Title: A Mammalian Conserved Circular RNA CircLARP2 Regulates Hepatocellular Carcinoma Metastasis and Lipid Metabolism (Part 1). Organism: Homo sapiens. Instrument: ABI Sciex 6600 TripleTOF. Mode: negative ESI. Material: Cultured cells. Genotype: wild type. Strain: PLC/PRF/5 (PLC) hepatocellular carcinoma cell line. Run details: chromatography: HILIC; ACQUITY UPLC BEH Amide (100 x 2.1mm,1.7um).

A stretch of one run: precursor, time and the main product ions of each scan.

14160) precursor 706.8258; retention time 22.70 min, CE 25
90.932=0.06
112.985=0.14
170.100=0.10
174.956=0.30
215.169=0.15
288.936=0.07
304.916=1.00
321.199=0.06
343.887=0.06
403.449=0.07
414.384=0.07
434.873=0.77
502.873=0.08
509.449=0.07
570.790=0.09

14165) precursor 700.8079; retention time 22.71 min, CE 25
90.986=0.09
112.985=0.24
174.956=0.27
304.916=1.00
434.875=0.34
500.525=0.10
564.833=0.24
693.658=0.10

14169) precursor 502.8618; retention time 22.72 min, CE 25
174.956=0.50
214.147=0.08
304.915=1.00
366.893=0.05
434.874=0.14

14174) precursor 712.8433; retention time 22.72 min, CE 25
112.985=0.18
174.957=0.22
285.245=0.07
304.915=1.00
372.904=0.17
440.832=0.15
508.823=0.14

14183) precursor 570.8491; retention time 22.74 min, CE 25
174.956=0.34
304.915=1.00
304.954=0.05
366.895=0.05
434.873=0.34

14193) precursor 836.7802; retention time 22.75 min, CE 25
112.985=0.48
301.901=0.46
304.915=1.00
434.874=0.66
564.832=0.51
645.583=0.25
696.076=0.25
785.685=0.26

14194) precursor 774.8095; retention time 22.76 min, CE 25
112.985=0.30
174.956=0.31
214.999=0.24
215.018=0.22
304.913=0.73
358.325=0.14
434.873=1.00
502.862=0.21
568.927=0.15
570.988=0.13
614.920=0.14

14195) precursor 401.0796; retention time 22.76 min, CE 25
75.874=0.16
102.005=0.18
112.985=1.00
174.956=0.38
196.888=0.23
203.997=0.19
214.023=0.47
248.903=0.65
264.874=0.38
264.936=0.47
313.100=0.48
331.111=0.82
357.090=0.71

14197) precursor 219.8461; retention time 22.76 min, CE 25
109.030=0.05
112.996=0.06
161.857=0.10
173.980=0.11
191.991=0.12
213.809=0.23
219.846=1.00

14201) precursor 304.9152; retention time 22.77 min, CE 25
146.961=0.17
174.956=1.00

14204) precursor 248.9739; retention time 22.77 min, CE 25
112.985=0.83
180.911=0.68
198.921=0.06
248.974=1.00

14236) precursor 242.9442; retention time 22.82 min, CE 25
146.961=0.28
174.956=1.00
